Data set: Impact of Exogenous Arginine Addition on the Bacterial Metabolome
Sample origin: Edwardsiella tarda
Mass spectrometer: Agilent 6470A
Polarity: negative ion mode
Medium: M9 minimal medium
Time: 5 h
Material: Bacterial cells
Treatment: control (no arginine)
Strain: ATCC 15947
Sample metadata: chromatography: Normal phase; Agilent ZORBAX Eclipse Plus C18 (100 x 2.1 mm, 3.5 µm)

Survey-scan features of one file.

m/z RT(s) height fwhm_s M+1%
485.2770 537 1.1e6 4 -
449.2295 537 9.1e5 4 -
469.2564 538 3.5e6 4 -
120.5648 538 1.8e6 4 -
899.4672 538 1.7e6 3 -
617.2309 538 1.2e6 3 -
120.3184 538 1.2e6 3 -
398.5904 539 2.5e6 6 -
603.3410 539 2.5e6 4 -
521.2971 539 1.5e6 7 -
451.2469 539 1.3e6 7 -
108.7677 539 1.3e6 4 -
590.2728 539 1.1e6 10 -
120.5676 539 8.3e5 3 -
536.2630 539 2.6e6 7 -
439.2464 539 1.9e6 5 -
118.9254 539 1.5e6 26 -
1025.5847 539 1.2e6 18 76
592.2892 539 1.1e6 5 -
396.3697 540 4.6e6 6 -
946.5430 540 2.8e6 5 58
509.2515 540 2.5e6 6 -
392.8962 540 2.2e6 4 -
227.2067 540 2.0e6 4 -
227.2658 540 1.5e6 6 -
565.3242 540 1.3e6 4 -
595.2881 540 9.7e5 3 -
197.8621 540 8.9e5 3 -
115.9428 540 7.0e5 7 -
134.0458 540 6.9e5 15 -
803.4477 540 4.5e6 5 -
839.4469 540 2.4e6 3 -
591.3398 540 1.4e6 3 -
950.4772 540 1.3e6 2 -
463.2810 540 1.2e6 24 -
394.7047 540 1.2e6 4 -
136.9995 540 9.9e5 4 -
519.2553 541 3.2e6 4 -
106.9175 541 2.4e6 5 -
624.3152 541 1.2e6 8 -
341.2329 541 9.4e5 4 -
1325.7919 541 3.0e6 4 87
562.2762 541 2.6e6 5 -
529.3024 541 2.4e6 5 -
134.8932 541 1.8e6 7 -
525.2818 541 1.6e6 4 -
101.9801 541 1.4e6 3 -
215.1269 541 1.0e6 2 -
546.2829 541 5.0e6 16 33
421.2874 541 4.3e6 3 -
951.5457 541 4.2e6 8 -
363.1939 541 4.0e6 5 -
915.5488 541 1.4e6 5 -
464.3496 542 6.1e6 7 -
422.2556 542 5.8e6 4 -
668.2391 543 1.8e6 7 -
326.1867 543 1.6e6 8 -
140.0104 543 8.8e5 5 -
873.5095 543 3.4e6 7 -
584.3188 543 2.0e6 4 -
268.2241 543 8.9e5 2 -
1351.8077 544 5.8e6 6 75
103.3970 544 4.1e6 4 -
462.2960 544 3.6e6 3 -
463.6233 544 2.8e6 4 -
232.3909 544 2.6e6 5 -
116.3241 544 2.5e6 5 -
464.9290 544 2.5e6 3 -
421.7999 544 1.6e6 9 -
221.6308 544 1.4e6 6 -
422.2662 544 4.7e6 3 -
538.3145 544 4.2e6 5 -
110.6287 544 1.2e6 7 -
103.5086 544 1.0e6 3 -
424.2183 544 1.0e6 2 -
116.3228 544 4.0e6 7 -
224.7923 544 2.5e6 9 -
507.2713 544 1.9e6 10 -
221.6363 544 1.0e6 4 -
110.4940 545 4.9e6 7 -
253.2902 545 3.3e6 11 -
196.0370 545 3.1e6 3 -
952.5494 545 2.9e6 7 -
544.2669 545 2.5e6 9 -
550.3142 545 2.4e6 6 -
116.5706 545 2.2e6 6 -
622.3096 545 2.2e6 5 -
422.2925 545 1.7e6 6 -
466.4726 545 1.7e6 3 -
420.6674 545 1.6e6 8 -
110.6104 545 1.3e6 6 -
1397.8592 545 1.3e6 2 -
943.5800 545 5.5e6 4 74
465.2198 545 2.3e6 4 -
562.2076 545 1.8e6 7 -
1353.8120 546 1.9e6 6 -
900.5383 547 4.3e6 5 75
520.3030 547 4.2e6 4 -
424.8452 547 2.7e6 4 -
534.3194 547 1.5e6 4 -
409.2260 547 1.2e6 8 -
105.8101 547 1.2e6 12 -
908.5042 547 5.3e6 4 52
1048.5755 547 5.1e6 3 55
829.4643 547 3.8e6 6 55
156.5826 547 2.8e6 6 -
224.7964 547 1.7e6 14 -
569.3355 547 1.6e6 4 -
156.5866 547 1.4e6 4 -
547.2855 547 1.3e6 8 -
1025.5866 547 1.3e6 9 70
156.8337 547 9.8e5 4 -
110.9838 547 8.2e5 9 -
119.5732 547 7.3e5 3 -
116.9233 547 6.4e5 5 -
105.5619 548 2.8e6 13 -
464.0786 548 2.5e6 5 -
505.2794 548 1.5e6 7 -
456.2447 548 1.2e6 7 -
608.3197 548 9.9e5 8 -
813.4384 548 7.8e5 3 -
557.2095 548 5.7e6 6 28
865.4622 548 5.6e6 5 36
451.2656 548 4.4e6 8 -
425.2470 548 3.4e6 9 -
512.2871 548 2.6e6 5 -
494.2879 548 2.5e6 4 -
506.2138 548 2.4e6 6 -
558.2803 548 2.1e6 6 -
694.3177 548 2.1e6 3 -
534.2695 548 1.3e6 5 -
575.1680 548 1.0e6 4 -
605.2839 548 9.9e5 4 -
131.9458 548 8.6e5 12 -
839.4446 548 7.8e5 5 -
117.9235 548 7.7e5 6 -
115.9423 548 7.1e5 6 -
564.3299 549 3.6e6 5 -
423.2138 549 3.1e6 12 23
625.1984 549 2.3e6 6 -
422.1952 549 1.7e6 4 -
624.3151 549 1.6e6 8 -
1018.5640 549 1.5e6 5 -
105.5630 549 1.2e6 8 -
149.0801 549 9.3e5 4 -
589.3261 549 9.0e5 5 -
128.9582 549 7.5e5 7 -
566.3086 549 5.2e6 6 30
174.9549 549 3.0e6 7 -
673.4814 549 2.1e6 28 30
896.5048 550 4.1e6 3 36
552.2015 550 3.9e6 4 40
113.0719 550 3.8e6 4 -
453.2967 550 3.3e6 2 -
588.2535 550 3.0e6 4 -
609.3155 550 2.4e6 5 -
848.5047 550 2.0e6 5 36
253.1395 550 2.0e6 5 -
535.3160 550 1.6e6 3 -
453.4567 550 1.4e6 3 -
588.8971 550 1.4e6 7 -
939.5463 550 1.4e6 5 -
242.9428 550 1.2e6 7 -
524.2953 550 1.2e6 6 -
109.0869 550 1.2e6 4 -
129.9743 550 1.1e6 5 -
583.2889 550 1.1e6 5 -
113.3226 550 1.1e6 4 -
537.2532 550 8.8e5 2 -
927.5485 550 8.6e5 3 -
964.4927 550 7.7e5 2 -
134.0458 550 7.4e5 6 -
435.2092 550 5.8e6 7 33
421.4067 550 5.2e6 5 -
421.3080 550 4.9e6 5 -
463.2074 550 4.2e6 6 -
180.9718 550 2.9e6 8 -
565.3271 550 2.8e6 6 -
676.2863 550 2.3e6 6 -
133.9222 550 2.0e6 8 -
551.3107 550 1.5e6 7 -
479.1944 550 1.4e6 5 -
395.0729 550 1.2e6 4 -
130.9153 550 7.3e5 10 -
144.9220 551 2.4e6 6 -
436.2539 551 1.1e6 6 -
877.5331 551 8.5e5 3 -
378.9182 551 8.3e5 3 -
693.1850 551 7.3e5 4 -
521.2992 552 2.1e6 9 -
520.9088 552 1.7e6 8 -
640.3458 552 1.6e6 6 -
113.9248 552 3.0e6 12 -
591.3414 552 2.3e6 5 -
271.2271 552 1.0e6 4 -
601.3248 552 1.0e6 6 -
126.0295 552 8.6e5 8 -
117.9272 553 4.9e6 13 -
600.2530 553 3.8e6 8 -
424.8474 553 1.6e6 3 -
610.3376 553 9.4e5 2 -
121.0280 553 9.1e5 9 -
491.2887 553 8.6e5 2 -
254.4264 553 8.4e5 5 -
101.9323 553 2.5e6 31 -
549.2544 553 1.3e6 2 -
495.1441 553 1.1e6 4 -
110.4938 554 2.7e6 4 -
134.8932 554 2.4e6 3 -
522.2351 554 1.1e6 4 -
860.5057 554 5.7e6 8 50
951.5457 554 5.2e6 5 57
465.4768 554 3.8e6 2 -
221.6309 554 6.8e5 3 -
461.3185 555 3.9e6 1 -
464.9310 555 2.1e6 6 -
1397.8568 555 2.1e6 5 -
140.0103 555 1.1e6 6 -
933.5765 555 2.2e6 6 -
529.3010 556 4.5e6 4 -
584.3179 556 4.1e6 5 -
403.2233 556 7.8e5 6 -
578.3097 556 2.5e6 5 -
224.7935 556 2.3e6 6 -
929.0590 556 1.3e6 3 -
103.5085 556 1.1e6 5 -
159.3885 556 1.0e6 4 -
166.0260 556 7.3e5 4 -
103.3970 556 5.4e6 5 -
462.2961 556 3.9e6 7 -
469.2564 556 2.9e6 5 -
232.6419 556 1.8e6 6 -
232.3907 557 3.5e6 6 -
232.3981 557 1.5e6 7 -
130.9459 557 1.0e6 5 -
506.2852 558 4.9e6 5 -
116.5705 558 2.4e6 7 -
116.5732 558 1.3e6 7 -
232.6484 558 1.3e6 6 -
550.3141 558 5.1e6 5 38
267.3128 558 1.3e6 7 -
221.6308 558 1.3e6 4 -
403.2255 558 8.0e5 4 -
463.6213 558 2.3e6 4 -
562.2071 558 2.0e6 8 -
110.4939 559 4.1e6 7 -
461.3182 559 4.1e6 4 -
418.6646 559 5.7e6 2 -
507.2891 559 1.6e6 2 -
419.6559 559 1.2e6 9 -
110.6287 559 1.1e6 10 -
1351.8075 560 4.8e6 4 74
116.3241 560 1.7e6 3 -
119.8240 560 6.5e5 5 -
423.8341 560 5.7e6 8 -
534.3184 560 3.5e6 5 41
569.3355 560 2.0e6 4 -
424.8464 560 1.3e6 7 -
543.3191 560 1.1e6 4 -
110.6104 560 1.0e6 4 -
601.2543 560 9.6e5 2 -
116.0939 560 9.0e5 2 -
418.6600 561 5.6e6 7 -
167.0102 561 4.2e6 11 -
253.2230 561 2.8e6 7 -
494.2876 561 2.7e6 6 -
817.4647 561 2.4e6 9 43
578.2185 561 1.8e6 5 -
519.1659 561 1.7e6 2 -
1382.8468 561 1.5e6 3 -
105.8100 561 1.3e6 9 -
105.5631 561 1.2e6 7 -
130.9149 561 8.0e5 8 -
136.8903 561 7.5e5 5 -
908.5033 561 2.6e6 5 56
408.2243 561 7.3e5 11 -
423.8187 561 2.7e6 5 -
629.3567 561 2.2e6 4 -
425.2473 562 2.6e6 15 -
819.4852 562 2.0e6 4 -
1339.8066 562 1.5e6 5 -
253.2898 562 1.2e6 6 -
117.9235 562 6.9e5 16 -
422.4087 562 2.8e6 9 -
462.2610 562 2.4e6 9 -
119.5731 562 2.3e6 6 -
939.5466 562 1.7e6 4 51
1327.8040 562 1.4e6 3 -
118.9254 562 1.3e6 10 -
119.5756 562 1.0e6 8 -
393.2034 562 1.0e6 16 -
896.5049 563 3.9e6 4 41
113.3201 563 3.7e6 5 -
418.6767 563 2.7e6 5 -
851.5292 563 2.3e6 6 42
421.3358 563 2.3e6 5 -
927.5468 563 2.2e6 3 -
109.0868 563 2.0e6 4 -
113.3227 563 1.5e6 4 -
537.2534 563 1.1e6 2 -
545.3358 563 1.1e6 4 -
1370.8472 563 8.8e5 3 -
130.9701 563 8.8e5 4 -
895.1545 563 6.5e5 7 -
421.1734 564 5.4e6 5 -
588.2539 564 3.2e6 4 25
455.1708 564 2.9e6 3 -
475.2908 564 2.9e6 5 -
449.4132 564 2.9e6 3 -
480.2712 564 1.5e6 5 -
1021.5917 564 6.7e5 4 -
640.3456 564 4.5e6 5 34
564.2929 564 1.8e6 11 -
582.3043 564 1.5e6 8 -
253.1445 564 9.7e5 5 -
421.2985 565 6.0e6 3 27
421.1647 565 4.1e6 8 -
467.2983 565 3.3e6 3 -
421.3163 565 2.4e6 6 -
421.3259 565 1.3e6 5 -
105.4352 565 9.1e5 9 -
115.9212 565 8.4e5 3 -
130.9161 565 7.5e5 9 -
115.8969 565 7.4e5 5 -
957.7637 565 6.5e5 8 -
421.3078 565 3.9e6 6 -
865.4619 565 2.6e6 8 51
422.2656 565 2.4e6 3 -
422.2809 565 2.3e6 9 -
506.2134 565 1.5e6 10 -
656.2400 565 1.3e6 5 -
506.2878 566 5.6e6 4 30
117.9271 566 4.2e6 3 -
495.2911 566 2.8e6 2 -
540.3101 566 1.9e6 5 42
493.2556 566 1.8e6 13 -
479.1942 566 1.3e6 8 -
669.3374 566 9.6e5 5 -
121.0281 566 9.2e5 21 -
253.2935 566 7.5e5 13 -
421.1564 566 2.1e6 4 -
374.2897 566 1.6e6 4 -
584.2974 566 1.2e6 5 -
472.9088 566 7.7e5 10 -
625.1983 567 3.5e6 7 35
407.2191 567 3.1e6 20 -
422.0712 567 1.9e6 3 -
464.0835 567 1.4e6 3 -
453.1992 567 1.2e6 7 -
580.2884 567 7.4e5 9 -
544.2672 567 5.3e6 7 34
395.2321 567 1.2e6 11 -
693.1854 567 1.2e6 7 -
610.3352 567 1.1e6 4 -
482.9566 567 9.9e5 8 -
381.2033 567 9.4e5 16 -
484.9519 567 9.1e5 12 -
253.1409 567 6.6e5 2 -
174.9549 568 5.5e6 13 -
534.2841 568 2.5e6 5 35
463.2071 568 2.4e6 12 -
613.3613 568 1.6e6 5 41
390.2126 568 9.2e5 10 -
522.9083 568 6.8e5 7 -
612.3304 568 1.7e6 5 34
418.6778 568 8.5e5 3 -
160.9755 568 7.7e5 12 -
173.9249 569 1.3e6 3 -
509.2512 569 6.7e5 9 -
464.1024 570 1.2e6 7 -
178.9620 570 8.7e5 13 -
223.0275 570 7.7e5 12 -
647.2159 570 4.4e6 11 35
144.9221 570 3.2e6 29 -
518.9132 570 1.6e6 15 -
226.9651 570 1.2e6 10 -
489.2768 570 9.7e5 7 -
587.3457 570 8.9e5 5 -
115.9429 570 7.0e5 8 -
676.2864 571 6.0e6 6 27
384.9348 571 4.3e6 15 -
242.9428 571 2.0e6 12 -
129.9743 571 2.0e6 13 -
310.9300 571 1.2e6 15 -
554.8714 571 9.0e5 10 -
148.5761 571 8.2e5 9 -
505.7800 571 8.1e5 12 -
165.0397 571 7.3e5 11 -
114.0035 571 7.2e5 7 -
506.8685 571 7.0e5 8 -
389.2091 571 4.1e6 10 -
241.2165 571 3.0e6 10 -
616.2867 571 2.2e6 7 -
516.9159 571 1.4e6 13 -
158.9773 571 1.3e6 11 -
495.2176 571 1.2e6 3 -
490.2935 571 1.1e6 7 -
491.9917 572 2.5e6 3 -
271.2273 572 1.4e6 4 -
496.4915 572 9.7e5 2 -
